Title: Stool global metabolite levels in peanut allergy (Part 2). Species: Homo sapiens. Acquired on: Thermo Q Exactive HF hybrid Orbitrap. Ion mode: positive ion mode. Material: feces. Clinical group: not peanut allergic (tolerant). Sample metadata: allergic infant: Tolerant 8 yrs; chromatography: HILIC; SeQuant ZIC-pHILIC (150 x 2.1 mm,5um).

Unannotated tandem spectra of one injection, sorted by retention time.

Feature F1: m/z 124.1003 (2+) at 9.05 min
56.050;0.03 59.068;0.19 61.065;0.01 77.092;1.00 83.061;0.12 97.077;0.02

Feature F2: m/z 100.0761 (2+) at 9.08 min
55.055;0.01 56.050;0.02 58.933;0.01 67.042;0.02 69.577;0.01 72.082;0.05 75.576;0.01 75.595;0.01 75.624;0.01 77.938;0.01 78.819;0.01 78.854;0.01 78.876;0.01 78.888;0.01 78.947;0.01 82.066;1.00 82.419;0.01 82.446;0.01 82.462;0.01 82.494;0.01 83.086;0.01 86.360;0.01 100.076;0.83 109.739;0.01

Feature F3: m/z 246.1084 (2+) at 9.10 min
71.061;0.03 87.056;0.02 90.056;0.07 114.067;0.01 126.066;0.01 127.075;0.01 132.077;0.09 140.082;0.03 152.082;0.01 184.072;0.01 186.087;0.10 198.088;0.01 228.098;0.01 246.109;1.00

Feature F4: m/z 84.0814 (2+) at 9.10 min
55.055;0.01 56.050;0.15 58.934;0.01 67.055;0.02 78.210;0.01 78.240;0.01 78.292;0.01 81.725;0.01 84.081;1.00 93.757;0.01 96.224;0.01

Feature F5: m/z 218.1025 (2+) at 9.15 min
56.050;0.02 69.034;0.01 70.066;0.02 71.050;0.02 82.066;0.06 83.061;0.02 84.045;0.11 84.081;0.11 85.085;0.06 87.045;0.02 90.056;0.04 96.081;0.03 126.092;0.06 128.071;0.11 129.103;0.03 130.050;0.07 130.087;0.01 130.106;0.05 147.113;0.01 148.061;0.06 148.117;0.02 154.086;0.02 155.127;0.01 172.097;0.32 200.049;0.03 200.105;0.09 201.087;0.07 218.102;1.00

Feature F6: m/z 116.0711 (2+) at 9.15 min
70.066;1.00 116.071;0.31

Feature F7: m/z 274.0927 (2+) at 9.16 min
53.040;0.05 55.019;0.04 68.050;0.21 69.034;0.05 70.066;0.06 81.034;0.15 84.045;0.45 94.066;0.07 96.045;0.07 97.029;0.31 106.066;0.06 109.029;0.10 114.055;0.21 122.061;0.06 127.039;0.11 130.050;0.49 134.060;0.06 142.050;0.65 164.071;0.12 170.045;0.08 192.066;0.15 196.061;0.39 208.061;0.79 210.077;0.05 226.071;0.12 238.071;1.00 256.081;0.46 274.094;0.43

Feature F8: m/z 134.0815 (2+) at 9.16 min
57.058;0.03 58.066;0.10 69.527;0.02 70.066;0.07 70.696;0.02 71.073;0.02 72.082;0.19 74.061;0.26 75.508;0.02 77.944;0.02 78.691;0.02 78.716;0.02 78.824;0.02 78.868;0.02 78.895;0.02 82.206;0.02 85.987;0.02 86.030;0.02 86.361;0.02 88.076;1.00 98.061;0.30 107.881;0.02 115.203;0.02 116.071;0.82 121.782;0.03 134.081;0.75 136.030;0.02 152.877;0.04

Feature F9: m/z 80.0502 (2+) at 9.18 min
53.040;0.02 80.050;1.00

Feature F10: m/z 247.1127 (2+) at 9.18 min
69.071;0.01 71.061;0.03 72.064;0.01 86.097;0.06 88.040;0.03 89.468;0.01 90.056;0.06 91.059;0.02 124.087;0.03 132.077;0.04 132.102;0.06 133.081;0.03 140.081;0.01 141.085;0.02 141.102;0.01 166.086;0.02 185.076;0.01 186.087;0.02 187.090;0.06 187.108;0.01 199.107;0.01 201.124;0.10 212.092;0.04 229.118;0.02 247.111;1.00

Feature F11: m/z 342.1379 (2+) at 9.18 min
53.040;0.07 57.034;0.08 69.034;0.27 71.050;0.07 73.029;0.10 81.034;0.19 85.029;0.65 97.029;0.50 99.045;0.18 109.029;0.15 111.044;0.16 117.055;0.15 127.039;0.66 139.039;0.08 145.050;0.81 163.060;0.25 175.060;0.10 195.066;0.09 223.060;0.10 229.071;0.08 241.070;0.20 253.071;0.09 259.082;0.10 271.081;0.41 289.092;1.00 307.102;0.88 325.112;0.08 342.138;0.64

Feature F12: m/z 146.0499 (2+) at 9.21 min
67.043;0.01 72.082;0.01 82.066;0.44 100.076;1.00 128.071;0.03

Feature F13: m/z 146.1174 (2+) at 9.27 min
55.055;0.02 67.042;0.01 72.082;0.02 82.066;0.50 100.076;1.00 101.060;0.02 128.071;0.03 146.117;0.07

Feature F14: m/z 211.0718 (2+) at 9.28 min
55.018;0.01 72.045;0.53 72.378;0.02 77.941;0.02 78.808;0.02 78.886;0.01 78.895;0.02 78.901;0.02 78.943;0.01 82.351;0.02 86.196;0.01 86.241;0.01 90.222;0.01 96.045;0.91 96.227;0.02 107.880;0.02 116.034;0.02 121.785;0.01 122.061;0.12 149.060;0.01 149.071;0.01 153.116;0.02 165.066;0.02 165.114;0.02 167.082;0.31 193.061;0.18 194.045;0.26 211.072;1.00

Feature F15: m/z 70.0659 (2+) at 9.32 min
68.050;0.02 70.066;1.00

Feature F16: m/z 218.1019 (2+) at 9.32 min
56.050;0.05 68.050;0.02 78.423;0.02 82.066;0.07 83.061;0.16 84.045;0.50 84.081;0.16 85.085;0.10 90.056;0.23 96.081;0.02 101.071;0.09 126.092;0.08 128.071;0.13 129.066;0.04 129.102;0.03 130.050;0.12 130.106;0.08 147.076;0.20 148.060;0.06 148.115;0.02 155.081;0.08 158.081;0.04 172.097;0.34 183.075;0.05 184.060;0.04 200.104;0.56 201.087;0.48 218.101;1.00

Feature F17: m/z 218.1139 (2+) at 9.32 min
56.050;0.09 69.034;0.03 82.066;0.12 83.061;0.27 84.045;0.83 84.081;0.27 85.085;0.15 90.056;0.47 96.081;0.04 101.071;0.18 126.091;0.11 128.071;0.20 129.066;0.08 129.102;0.10 130.050;0.27 130.105;0.08 131.090;0.03 147.076;0.30 148.060;0.07 148.116;0.03 155.081;0.11 158.081;0.09 172.097;0.58 183.076;0.09 184.059;0.08 200.104;1.00 200.147;0.04 201.087;0.86

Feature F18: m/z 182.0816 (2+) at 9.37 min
65.039;0.01 68.050;0.05 74.836;0.01 78.123;0.01 78.136;0.01 81.631;0.01 82.066;0.04 85.359;0.01 85.387;0.02 91.055;0.44 95.050;0.20 95.061;0.18 98.344;0.01 103.327;0.01 107.050;0.04 108.690;0.01 109.076;0.29 119.050;0.25 123.044;0.27 131.829;0.01 136.076;1.00 136.087;0.17 138.103;0.03 147.044;0.14 165.055;0.71

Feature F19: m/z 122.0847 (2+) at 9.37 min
75.076;1.00 122.085;0.31

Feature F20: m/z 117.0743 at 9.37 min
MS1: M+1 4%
70.066;0.29 71.069;1.00 117.075;0.37

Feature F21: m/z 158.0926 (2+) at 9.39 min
68.050;0.01 70.066;0.31 71.050;0.01 71.069;0.01 85.077;0.01 95.061;0.02 97.077;0.01 112.087;0.25 113.071;0.01 115.087;0.01 116.071;0.01 117.075;0.01 140.071;0.01 141.065;0.02 158.093;1.00

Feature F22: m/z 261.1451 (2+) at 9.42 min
56.051;0.05 69.071;0.12 75.636;0.02 77.940;0.01 78.913;0.01 78.960;0.01 79.022;0.01 79.051;0.02 79.081;0.01 82.508;0.01 82.631;0.01 84.045;0.32 84.082;0.02 85.029;0.01 86.097;1.00 90.356;0.01 96.225;0.01 102.056;0.05 129.066;0.06 132.102;0.15 148.061;0.18 153.691;0.01 188.071;0.01 197.129;0.57 225.124;0.03 243.105;0.02 243.134;0.49 261.148;0.24

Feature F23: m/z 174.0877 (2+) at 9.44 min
72.045;0.02 99.043;0.01 101.070;0.01 114.067;1.00 128.071;0.03 130.068;0.02 156.076;0.01 174.087;0.22

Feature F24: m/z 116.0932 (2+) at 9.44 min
70.066;1.00

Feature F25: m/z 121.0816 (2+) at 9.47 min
58.932;0.01 72.336;0.01 72.392;0.01 72.398;0.01 74.073;1.00 74.079;0.30 75.076;0.11 78.796;0.01 78.825;0.01 78.880;0.01 86.095;0.01 86.156;0.01 93.070;0.01 107.872;0.01 121.081;0.29 128.705;0.01 131.575;0.01

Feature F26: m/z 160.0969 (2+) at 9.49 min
53.039;0.02 55.019;0.01 55.055;0.02 57.034;0.02 68.050;0.03 69.034;0.03 70.066;0.07 73.029;0.01 77.039;0.01 79.055;0.25 80.050;0.03 81.034;0.04 83.050;0.02 95.050;0.04 96.081;0.01 97.066;0.03 98.061;0.16 99.045;0.03 100.076;0.01 105.045;0.01 107.050;0.06 114.092;0.02 116.071;0.07 124.076;0.04 125.060;0.47 142.086;1.00 143.070;0.03 160.097;0.84

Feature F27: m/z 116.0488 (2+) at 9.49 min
70.066;1.00

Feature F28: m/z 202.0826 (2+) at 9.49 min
72.045;0.02 86.097;0.02 102.055;0.02 114.067;1.00 127.069;0.02 128.071;0.04 156.066;0.04 160.074;0.03 202.083;0.14

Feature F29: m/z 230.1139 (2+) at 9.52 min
68.050;0.06 70.066;0.02 82.066;0.03 83.061;0.01 88.040;0.01 90.056;0.01 98.060;0.02 122.060;0.01 125.071;0.01 132.077;0.01 141.066;0.01 184.108;0.01 212.104;0.06 230.114;1.00

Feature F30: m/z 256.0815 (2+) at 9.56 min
55.019;0.02 57.034;0.03 69.034;0.01 71.013;0.02 73.029;0.02 80.050;0.04 85.029;0.02 96.045;0.02 97.029;0.02 115.039;0.03 124.040;1.00 133.050;0.07 256.081;0.04

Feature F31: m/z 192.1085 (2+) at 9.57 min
56.050;0.06 70.056;0.01 72.081;0.01 78.114;0.01 82.066;0.06 98.078;0.52 100.076;0.16 101.070;0.21 102.055;0.07 111.065;0.01 114.056;0.02 114.073;0.04 127.076;0.23 128.071;0.09 130.068;0.28 132.066;0.01 145.100;1.00 146.081;0.49 156.075;0.16 174.086;0.75 192.108;0.16

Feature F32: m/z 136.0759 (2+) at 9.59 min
65.039;0.02 75.533;0.01 77.941;0.01 78.857;0.01 82.234;0.01 82.397;0.01 86.119;0.01 86.364;0.01 90.100;0.01 90.242;0.01 91.055;1.00 94.587;0.01 96.223;0.01 107.050;0.07 107.878;0.01 109.065;0.01 118.065;0.04 119.049;0.45 136.076;0.81

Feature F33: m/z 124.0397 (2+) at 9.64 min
53.039;0.01 75.076;0.01 77.092;0.02 78.035;0.03 80.050;0.14 96.045;0.09 124.040;1.00

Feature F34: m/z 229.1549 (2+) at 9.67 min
58.066;0.03 59.074;0.01 60.082;0.02 68.050;0.01 70.066;0.24 96.081;0.03 114.056;0.01 142.086;0.07 229.155;1.00

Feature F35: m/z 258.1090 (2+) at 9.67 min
57.046;0.01 70.066;0.01 74.072;0.01 78.273;0.01 78.296;0.01 80.050;0.01 82.030;0.01 83.025;0.01 96.045;0.01 110.072;0.03 114.067;0.10 121.030;0.01 122.061;0.03 124.040;0.09 125.043;0.04 126.045;0.05 126.067;0.02 132.077;0.01 134.060;0.02 152.070;0.01 192.078;0.01 194.080;0.01 204.078;0.03 212.103;0.02 212.140;0.03 222.087;0.03 240.099;0.12 258.109;1.00

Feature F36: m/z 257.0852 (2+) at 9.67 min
55.019;0.03 57.034;0.06 58.038;0.01 58.930;0.01 71.013;0.02 73.029;0.03 80.050;0.05 81.053;0.03 85.029;0.03 86.032;0.01 96.045;0.03 97.048;0.01 115.039;0.03 116.043;0.03 121.773;0.01 124.040;0.86 125.043;1.00 131.542;0.01 133.049;0.09 134.053;0.08 240.049;0.05 257.084;0.04

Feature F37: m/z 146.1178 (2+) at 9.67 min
55.055;0.09 59.050;0.02 60.082;0.02 82.066;0.42 83.050;0.03 84.082;0.04 87.045;0.04 100.076;1.00 101.060;0.12 128.071;0.04 128.107;0.04 146.118;0.41

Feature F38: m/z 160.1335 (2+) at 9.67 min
53.039;0.02 55.055;0.12 57.034;0.02 59.050;0.02 60.082;0.10 68.050;0.03 69.034;0.03 70.066;0.07 79.055;0.27 80.050;0.03 81.034;0.04 83.050;0.05 95.050;0.04 96.081;0.05 97.065;0.03 98.061;0.17 99.045;0.03 100.076;0.01 101.060;0.10 105.045;0.01 107.050;0.06 114.092;0.02 116.071;0.06 124.076;0.03 125.060;0.51 142.086;1.00 143.070;0.03 160.133;0.65

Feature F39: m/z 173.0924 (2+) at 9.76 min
70.066;1.00 75.390;0.02 78.733;0.02 78.751;0.03 78.793;0.02 78.881;0.02 82.236;0.02 82.289;0.02 82.333;0.02 82.391;0.02 82.422;0.02 86.015;0.02 86.072;0.02 86.119;0.02 86.220;0.02 94.363;0.02 94.516;0.02 99.092;0.02 104.028;0.02 104.206;0.02 107.875;0.02 109.565;0.02 116.071;0.55 127.087;0.03 142.950;0.02 154.521;0.02 156.066;0.09 173.092;0.55

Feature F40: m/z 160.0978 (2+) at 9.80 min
55.055;0.89 58.066;0.05 59.050;0.23 60.082;0.99 83.050;0.23 101.060;1.00 125.060;0.04 142.086;0.09

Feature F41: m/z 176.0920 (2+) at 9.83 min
56.050;0.02 58.066;0.02 69.034;0.12 71.050;0.02 71.069;0.02 78.252;0.01 78.299;0.02 81.859;0.02 82.066;0.01 84.081;0.05 85.615;0.02 87.045;0.50 89.517;0.02 89.595;0.01 90.056;0.17 94.066;0.02 96.216;0.02 98.060;0.02 98.554;0.02 112.076;0.75 130.086;0.36 131.949;0.02 140.071;0.05 158.081;0.11 158.118;0.02 159.052;0.02 159.085;0.04 176.091;1.00

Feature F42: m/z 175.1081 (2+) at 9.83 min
56.050;0.09 70.066;0.67 75.385;0.03 75.408;0.03 77.939;0.04 78.698;0.03 78.728;0.04 78.761;0.03 82.066;0.04 82.267;0.03 86.050;0.03 86.061;0.18 98.061;0.37 101.071;0.26 112.076;0.70 115.039;0.03 115.059;0.09 115.087;0.04 116.071;0.26 129.074;0.04 129.103;0.04 130.970;0.03 139.086;0.28 140.071;0.12 152.770;0.03 157.097;0.49 158.081;1.00 175.108;0.38

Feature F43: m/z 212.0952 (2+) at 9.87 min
58.066;0.05 59.050;0.01 70.066;0.01 72.082;0.05 88.076;0.01 90.092;0.03 123.011;0.03 168.069;0.01 212.095;1.00

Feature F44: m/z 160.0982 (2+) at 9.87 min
55.055;0.90 58.066;0.05 59.050;0.21 60.082;0.95 83.050;0.20 101.060;1.00

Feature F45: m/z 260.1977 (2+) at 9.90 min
55.055;0.02 56.050;0.07 67.055;0.02 83.050;0.02 84.081;1.00 86.097;0.02 90.056;0.05 101.108;0.05 129.102;0.20 130.087;0.01 132.077;0.08 147.113;0.13 242.187;0.02 243.171;0.18 260.197;0.59

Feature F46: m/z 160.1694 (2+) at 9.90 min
55.055;0.82 58.066;0.04 59.050;0.19 60.082;0.85 83.050;0.20 101.060;1.00

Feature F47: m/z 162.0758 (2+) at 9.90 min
55.055;0.29 56.050;0.05 56.058;0.14 57.034;0.10 57.062;0.05 58.066;0.08 59.050;0.05 59.074;0.05 60.082;0.99 61.054;0.03 61.085;0.12 70.066;0.12 83.050;0.05 85.029;0.39 98.061;0.53 101.060;0.04 102.055;0.10 102.064;0.15 102.092;0.36 103.039;0.65 103.064;0.32 116.071;0.83 144.066;0.21 162.077;1.00

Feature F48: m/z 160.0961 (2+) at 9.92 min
55.055;0.64 59.050;0.14 60.082;0.84 83.050;0.18 101.060;1.00

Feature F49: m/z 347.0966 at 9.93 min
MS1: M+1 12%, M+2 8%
84.081;0.03 129.102;0.01 147.113;0.02 173.129;0.01 329.083;0.01 347.095;1.00

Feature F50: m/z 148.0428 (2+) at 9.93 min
60.082;0.22 61.085;0.03 64.054;0.02 71.050;0.03 72.309;0.02 74.007;0.86 75.381;0.02 78.738;0.02 78.936;0.02 78.965;0.02 84.082;0.12 85.065;0.08 86.056;0.02 86.258;0.02 87.045;0.02 88.022;0.09 88.048;0.12 89.049;0.35 96.222;0.02 102.001;0.15 102.092;0.11 107.877;0.02 112.076;0.02 120.012;0.61 130.086;0.07 131.078;0.02 148.043;1.00 152.889;0.03

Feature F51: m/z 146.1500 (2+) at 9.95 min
58.937;0.01 60.082;0.54 87.045;1.00 100.076;0.01
